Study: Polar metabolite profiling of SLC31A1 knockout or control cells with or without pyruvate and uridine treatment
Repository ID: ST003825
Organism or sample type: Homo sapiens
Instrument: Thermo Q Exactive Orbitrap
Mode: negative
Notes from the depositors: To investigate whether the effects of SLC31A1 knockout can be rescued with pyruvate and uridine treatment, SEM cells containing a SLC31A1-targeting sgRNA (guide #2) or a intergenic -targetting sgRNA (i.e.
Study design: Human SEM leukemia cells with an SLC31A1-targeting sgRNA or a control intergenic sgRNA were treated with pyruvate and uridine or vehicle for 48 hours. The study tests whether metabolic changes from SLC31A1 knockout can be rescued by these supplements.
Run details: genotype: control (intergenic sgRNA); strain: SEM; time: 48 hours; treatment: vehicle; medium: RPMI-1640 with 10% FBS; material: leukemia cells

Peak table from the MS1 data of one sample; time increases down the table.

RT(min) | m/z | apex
11.80 | 300.036 | 1.0e5
11.80 | 281.016 | 8.9e4
11.80 | 350.976 | 8.7e4
11.80 | 493.085 | 7.5e4
11.80 | 297.026 | 7.4e4
11.80 | 390.036 | 7.3e4
11.83 | 198.062 | 5.4e5
11.83 | 154.047 | 3.0e5
11.83 | 138.986 | 2.8e5
11.83 | 197.909 | 2.7e5
11.83 | 351.058 | 2.1e5
11.83 | 127.999 | 1.5e5
11.83 | 512.094 | 1.4e5
11.83 | 153.943 | 1.4e5
11.83 | 124.998 | 9.8e4
11.83 | 286.920 | 9.5e4
11.83 | 483.965 | 9.1e4
11.83 | 340.061 | 9.0e4
11.83 | 112.004 | 8.2e4
11.85 | 419.084 | 1.1e5
11.85 | 136.994 | 1.3e6
11.85 | 125.007 | 8.4e5
11.85 | 135.986 | 7.8e5
11.85 | 154.997 | 6.0e5
11.85 | 244.046 | 5.2e5
11.85 | 96.004 | 2.4e5
11.85 | 154.985 | 2.3e5
11.85 | 219.969 | 2.2e5
11.85 | 454.093 | 1.8e5
11.85 | 119.035 | 1.6e5
11.85 | 251.962 | 1.4e5
11.85 | 261.062 | 1.4e5
11.85 | 145.051 | 1.2e5
11.85 | 150.002 | 1.2e5
11.85 | 463.987 | 1.1e5
11.85 | 305.063 | 8.2e4
11.85 | 331.068 | 7.2e4
11.85 | 233.155 | 7.1e4
11.88 | 110.991 | 7.8e5
11.88 | 154.004 | 7.2e5
11.88 | 153.992 | 5.1e5
11.88 | 153.946 | 3.8e5
11.88 | 154.994 | 3.2e5
11.88 | 212.990 | 2.9e5
11.88 | 139.994 | 2.7e5
11.88 | 154.049 | 2.5e5
11.88 | 168.984 | 2.4e5
11.88 | 449.075 | 2.3e5
11.88 | 294.994 | 2.2e5
11.88 | 167.989 | 1.8e5
11.88 | 164.018 | 1.5e5
11.88 | 229.959 | 1.3e5
11.88 | 153.984 | 1.1e5
11.88 | 99.020 | 1.0e5
11.88 | 239.020 | 9.9e4
11.88 | 107.995 | 8.4e4
11.88 | 525.109 | 8.3e4
11.88 | 627.110 | 7.8e4
11.88 | 231.052 | 7.1e4
11.91 | 151.994 | 1.1e6
11.91 | 309.965 | 1.6e5
11.91 | 118.030 | 1.3e5
11.91 | 88.987 | 1.1e5
11.91 | 166.054 | 1.1e5
11.91 | 215.020 | 1.1e5
11.91 | 503.981 | 9.4e4
11.91 | 165.037 | 9.0e4
11.91 | 94.994 | 8.4e4
11.91 | 214.985 | 7.9e4
11.91 | 143.072 | 7.5e4
11.91 | 569.065 | 7.2e4
11.93 | 197.994 | 1.4e6
11.93 | 207.015 | 1.0e6
11.93 | 87.009 | 5.8e5
11.93 | 107.991 | 4.0e5
11.93 | 98.490 | 2.2e5
11.93 | 137.036 | 1.8e5
11.93 | 236.998 | 1.2e5
11.93 | 227.202 | 9.4e4
11.93 | 310.989 | 9.4e4
11.93 | 491.105 | 9.2e4
11.93 | 302.998 | 8.8e4
11.93 | 507.101 | 8.7e4
11.93 | 259.985 | 7.4e4
11.95 | 338.990 | 7.0e5
11.96 | 154.002 | 5.9e5
11.96 | 421.063 | 4.8e5
11.96 | 321.047 | 3.6e5
11.96 | 112.988 | 2.8e5
11.96 | 154.006 | 2.4e5
11.96 | 471.100 | 1.5e5
11.96 | 126.986 | 1.4e5
11.96 | 583.117 | 1.3e5
11.96 | 210.973 | 1.1e5
11.96 | 257.981 | 1.1e5
11.96 | 441.090 | 1.0e5
11.96 | 182.994 | 1.0e5
11.96 | 509.079 | 7.5e4
11.96 | 477.090 | 7.4e4
11.96 | 280.983 | 7.4e4
